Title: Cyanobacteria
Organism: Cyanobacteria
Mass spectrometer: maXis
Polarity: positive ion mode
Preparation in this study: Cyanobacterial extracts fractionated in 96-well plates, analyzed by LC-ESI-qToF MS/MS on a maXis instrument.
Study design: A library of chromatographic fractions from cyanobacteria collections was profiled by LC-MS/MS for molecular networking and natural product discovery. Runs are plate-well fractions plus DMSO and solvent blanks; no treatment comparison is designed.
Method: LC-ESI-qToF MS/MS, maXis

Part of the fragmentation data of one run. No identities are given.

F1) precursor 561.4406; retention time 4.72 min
m/z 133.0262; rel 7
m/z 140.0697; rel 7
m/z 187.0790; rel 11
m/z 226.9530; rel 7
m/z 233.1243; rel 8
m/z 236.9319; rel 6
m/z 248.9197; rel 8
m/z 261.1053; rel 6
m/z 278.2032; rel 9
m/z 288.9234; rel 6
m/z 290.0781; rel 7
m/z 292.1860; rel 100
m/z 293.1898; rel 22
m/z 294.1940; rel 11
m/z 295.1779; rel 8
m/z 309.1357; rel 7
m/z 331.1566; rel 6
m/z 334.0275; rel 6
m/z 335.2289; rel 8
m/z 432.1322; rel 9
m/z 439.5150; rel 7
m/z 446.7038; rel 7
m/z 447.7392; rel 7
m/z 457.1835; rel 9
m/z 500.1524; rel 6
m/z 500.3260; rel 8
m/z 501.6668; rel 7
m/z 502.4561; rel 10
m/z 511.1838; rel 7
m/z 559.2718; rel 6

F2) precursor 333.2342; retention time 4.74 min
m/z 105.0699; rel 21
m/z 119.0823; rel 21
m/z 147.0779; rel 21
m/z 149.0661; rel 25
m/z 178.1618; rel 19
m/z 186.8398; rel 27
m/z 187.0739; rel 28
m/z 189.0908; rel 22
m/z 195.1066; rel 21
m/z 197.9859; rel 25
m/z 199.1301; rel 23
m/z 214.1033; rel 20
m/z 223.0415; rel 19
m/z 229.1640; rel 24
m/z 251.1292; rel 38
m/z 272.0440; rel 21
m/z 273.1904; rel 21
m/z 275.1251; rel 27
m/z 275.1482; rel 24
m/z 277.0331; rel 21
m/z 283.0477; rel 25
m/z 292.1883; rel 37
m/z 292.9294; rel 19
m/z 293.1880; rel 27
m/z 303.2371; rel 26
m/z 312.2126; rel 21
m/z 315.1819; rel 18
m/z 316.1918; rel 25
m/z 319.2195; rel 19
m/z 331.1884; rel 100

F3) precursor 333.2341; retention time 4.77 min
m/z 105.0310; rel 7
m/z 114.0545; rel 12
m/z 135.0792; rel 9
m/z 143.0865; rel 7
m/z 147.0789; rel 8
m/z 147.1163; rel 8
m/z 152.0769; rel 9
m/z 154.9495; rel 12
m/z 165.0197; rel 7
m/z 179.9618; rel 7
m/z 184.1778; rel 9
m/z 187.1362; rel 9
m/z 199.1158; rel 9
m/z 201.0824; rel 11
m/z 213.0211; rel 14
m/z 221.0868; rel 8
m/z 221.1062; rel 8
m/z 221.1341; rel 7
m/z 232.0711; rel 7
m/z 235.1311; rel 8
m/z 239.0935; rel 8
m/z 252.9202; rel 9
m/z 258.2780; rel 7
m/z 270.1856; rel 18
m/z 276.1558; rel 14
m/z 279.0237; rel 7
m/z 284.1801; rel 8
m/z 289.0927; rel 9
m/z 291.0824; rel 7
m/z 292.1883; rel 100
m/z 293.1904; rel 11
m/z 298.2908; rel 8
m/z 308.2232; rel 9
m/z 313.1623; rel 7
m/z 331.0662; rel 9
m/z 331.1892; rel 85

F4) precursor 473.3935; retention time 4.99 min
m/z 115.0747; rel 7
m/z 130.0407; rel 7
m/z 174.0231; rel 7
m/z 234.1371; rel 7
m/z 243.1024; rel 7
m/z 270.2017; rel 6
m/z 279.6954; rel 6
m/z 288.1964; rel 6
m/z 289.7068; rel 7
m/z 295.2095; rel 7
m/z 295.2769; rel 6
m/z 295.7184; rel 7
m/z 296.2041; rel 7
m/z 298.2218; rel 7
m/z 299.1126; rel 7
m/z 300.7187; rel 7
m/z 304.2151; rel 24
m/z 304.7136; rel 13
m/z 305.7158; rel 6
m/z 307.1616; rel 7
m/z 309.1672; rel 9
m/z 313.2173; rel 34
m/z 315.2151; rel 7
m/z 317.2075; rel 10
m/z 322.2244; rel 100
m/z 322.7271; rel 45
m/z 323.2265; rel 6
m/z 323.7254; rel 7
m/z 325.2402; rel 10
m/z 328.1897; rel 8
m/z 331.6890; rel 7
m/z 399.0883; rel 6
m/z 419.2024; rel 9
m/z 426.6553; rel 7
m/z 435.2361; rel 7
m/z 447.2336; rel 6

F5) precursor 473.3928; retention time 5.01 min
m/z 162.0976; rel 9
m/z 174.0257; rel 6
m/z 177.0897; rel 7
m/z 191.0961; rel 7
m/z 207.1450; rel 7
m/z 210.1202; rel 7
m/z 214.0532; rel 7
m/z 228.1913; rel 7
m/z 243.1433; rel 8
m/z 263.1719; rel 6
m/z 284.1529; rel 7
m/z 289.2163; rel 9
m/z 295.2135; rel 11
m/z 295.7154; rel 9
m/z 304.2186; rel 19
m/z 304.7162; rel 16
m/z 313.2125; rel 7
m/z 313.7264; rel 7
m/z 315.7198; rel 7
m/z 322.2258; rel 100
m/z 322.7257; rel 73
m/z 323.2288; rel 11
m/z 323.7377; rel 8
m/z 324.2261; rel 7
m/z 324.2715; rel 7
m/z 325.2367; rel 11
m/z 327.6597; rel 7
m/z 328.1967; rel 7
m/z 355.7228; rel 6
m/z 371.7007; rel 8
m/z 372.0423; rel 7
m/z 425.1888; rel 8
m/z 428.1733; rel 8
m/z 429.1457; rel 7
m/z 440.2491; rel 10
m/z 458.1877; rel 6

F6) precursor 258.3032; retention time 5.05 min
m/z 101.9475; rel 45
m/z 109.0602; rel 48
m/z 127.1497; rel 52
m/z 133.0880; rel 45
m/z 135.1138; rel 50
m/z 145.0978; rel 56
m/z 150.1343; rel 55
m/z 159.1115; rel 62
m/z 162.9743; rel 31
m/z 163.0899; rel 46
m/z 169.1125; rel 57
m/z 178.9458; rel 50
m/z 179.9625; rel 100
m/z 184.0290; rel 52
m/z 187.0679; rel 49
m/z 195.1339; rel 70
m/z 197.1210; rel 43
m/z 197.9714; rel 48
m/z 203.0211; rel 62
m/z 210.1635; rel 63
m/z 217.0732; rel 52
m/z 218.1137; rel 44
m/z 228.1372; rel 45
m/z 229.0851; rel 56
m/z 229.2086; rel 50
m/z 243.0796; rel 48
m/z 255.1244; rel 58
m/z 256.2631; rel 54
m/z 256.2980; rel 50

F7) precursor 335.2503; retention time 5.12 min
m/z 99.0824; rel 7
m/z 117.0945; rel 9
m/z 139.0727; rel 6
m/z 140.1096; rel 14
m/z 145.0978; rel 8
m/z 173.0976; rel 6
m/z 177.0924; rel 8
m/z 179.9616; rel 7
m/z 196.1276; rel 7
m/z 206.1252; rel 8
m/z 207.0449; rel 9
m/z 207.0970; rel 10
m/z 208.1000; rel 7
m/z 219.0965; rel 6
m/z 229.0701; rel 8
m/z 235.0698; rel 8
m/z 238.2200; rel 7
m/z 243.1321; rel 7
m/z 245.0786; rel 7
m/z 246.1234; rel 7
m/z 247.1302; rel 100
m/z 248.1347; rel 7
m/z 255.1753; rel 7
m/z 256.1363; rel 6
m/z 258.2778; rel 12
m/z 260.1620; rel 8
m/z 267.1808; rel 8
m/z 271.1610; rel 7
m/z 284.1261; rel 6
m/z 289.1743; rel 9
m/z 291.1966; rel 7
m/z 293.0785; rel 8
m/z 323.1687; rel 7
m/z 324.0852; rel 7
m/z 333.2010; rel 19
m/z 333.2480; rel 13

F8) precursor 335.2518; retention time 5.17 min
m/z 107.0864; rel 66
m/z 119.0861; rel 47
m/z 121.1013; rel 43
m/z 133.0672; rel 49
m/z 163.0770; rel 47
m/z 177.1001; rel 70
m/z 179.1480; rel 42
m/z 179.9640; rel 53
m/z 193.0873; rel 60
m/z 203.1513; rel 43
m/z 203.1769; rel 66
m/z 204.1681; rel 48
m/z 207.0987; rel 86
m/z 219.1463; rel 47
m/z 225.0782; rel 58
m/z 232.1433; rel 45
m/z 234.1550; rel 47
m/z 243.1411; rel 42
m/z 244.1725; rel 48
m/z 246.1169; rel 48
m/z 247.1303; rel 49
m/z 249.1924; rel 48
m/z 257.9770; rel 42
m/z 267.0927; rel 43
m/z 270.1391; rel 53
m/z 283.1336; rel 57
m/z 291.0918; rel 54
m/z 292.0297; rel 42
m/z 292.2270; rel 49
m/z 293.1804; rel 51
m/z 306.1818; rel 48
m/z 315.2428; rel 43
m/z 318.0760; rel 42
m/z 319.9492; rel 53
m/z 333.2032; rel 100
m/z 333.2384; rel 78

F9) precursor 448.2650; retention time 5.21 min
m/z 152.1009; rel 6
m/z 175.1192; rel 7
m/z 194.9778; rel 8
m/z 201.0575; rel 7
m/z 207.0931; rel 7
m/z 214.0266; rel 8
m/z 217.0535; rel 8
m/z 219.0990; rel 6
m/z 221.0331; rel 77
m/z 222.0412; rel 12
m/z 223.0294; rel 38
m/z 223.1355; rel 6
m/z 249.0414; rel 6
m/z 250.1757; rel 100
m/z 251.1760; rel 8
m/z 257.1144; rel 8
m/z 271.1735; rel 6
m/z 273.0875; rel 7
m/z 276.0555; rel 7
m/z 285.1471; rel 7
m/z 327.0398; rel 7
m/z 333.2412; rel 6
m/z 334.1719; rel 6
m/z 341.2339; rel 7
m/z 343.1860; rel 6
m/z 350.1514; rel 7
m/z 357.1236; rel 8
m/z 373.8903; rel 6
m/z 384.1965; rel 6
m/z 385.6647; rel 8
m/z 389.1745; rel 8
m/z 392.1877; rel 8
m/z 417.2274; rel 7
m/z 419.1688; rel 7
m/z 428.2425; rel 8
m/z 446.2223; rel 7

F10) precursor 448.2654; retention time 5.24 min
m/z 114.0519; rel 2
m/z 131.0704; rel 3
m/z 172.8458; rel 3
m/z 192.1011; rel 3
m/z 207.1331; rel 3
m/z 212.9099; rel 3
m/z 214.9825; rel 2
m/z 221.0334; rel 40
m/z 221.1012; rel 2
m/z 222.0386; rel 5
m/z 223.0280; rel 16
m/z 232.8774; rel 2
m/z 244.9125; rel 2
m/z 250.1771; rel 100
m/z 251.1216; rel 2
m/z 251.1793; rel 26
m/z 252.1813; rel 4
m/z 290.8640; rel 2
m/z 292.9258; rel 2
m/z 295.1939; rel 3
m/z 305.9098; rel 3
m/z 310.9147; rel 2
m/z 322.9460; rel 2
m/z 337.0995; rel 2
m/z 347.2599; rel 3
m/z 359.2440; rel 3
m/z 365.1411; rel 2
m/z 369.2267; rel 3
m/z 375.1033; rel 2
m/z 380.6742; rel 2
m/z 386.1336; rel 3
m/z 387.1315; rel 2
m/z 406.2595; rel 3
m/z 412.2468; rel 2
m/z 432.2010; rel 2
m/z 445.2900; rel 2

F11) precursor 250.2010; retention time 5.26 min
m/z 97.0994; rel 88
m/z 107.0822; rel 65
m/z 112.0987; rel 87
m/z 134.0031; rel 100
m/z 135.0765; rel 78
m/z 135.1158; rel 80
m/z 136.9682; rel 85
m/z 153.0770; rel 80
m/z 161.1410; rel 88
m/z 172.9062; rel 77
m/z 178.0707; rel 82
m/z 184.9694; rel 83
m/z 189.0572; rel 73
m/z 189.1256; rel 98
m/z 190.9280; rel 77
m/z 192.9407; rel 85
m/z 203.1030; rel 98
m/z 205.0819; rel 92
m/z 209.1028; rel 65
m/z 210.0991; rel 73
m/z 210.9949; rel 65
m/z 211.0383; rel 68
m/z 212.1210; rel 78
m/z 223.1980; rel 78
m/z 223.9807; rel 67
m/z 224.0939; rel 83
m/z 226.1034; rel 98
m/z 228.0437; rel 65
m/z 229.1028; rel 65
m/z 230.0617; rel 70
m/z 233.0993; rel 73
m/z 235.2017; rel 88
m/z 235.9979; rel 77
m/z 237.0967; rel 77
m/z 248.1692; rel 72

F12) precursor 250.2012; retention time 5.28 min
m/z 95.0823; rel 85
m/z 110.9722; rel 69
m/z 119.0883; rel 69
m/z 128.0623; rel 86
m/z 137.9646; rel 61
m/z 141.9980; rel 69
m/z 149.0631; rel 78
m/z 149.1238; rel 76
m/z 152.0839; rel 76
m/z 154.0487; rel 63
m/z 159.0085; rel 76
m/z 160.9921; rel 66
m/z 163.0770; rel 76
m/z 163.0974; rel 63
m/z 164.1232; rel 71
m/z 169.0135; rel 75
m/z 171.1131; rel 76
m/z 173.1183; rel 100
m/z 179.1081; rel 66
m/z 185.0508; rel 76
m/z 191.1757; rel 63
m/z 202.0240; rel 75
m/z 207.1357; rel 83
m/z 214.0588; rel 83
m/z 218.1106; rel 71
m/z 228.1100; rel 100
m/z 231.1801; rel 80
m/z 232.1100; rel 73
m/z 244.1632; rel 61
m/z 248.1286; rel 83
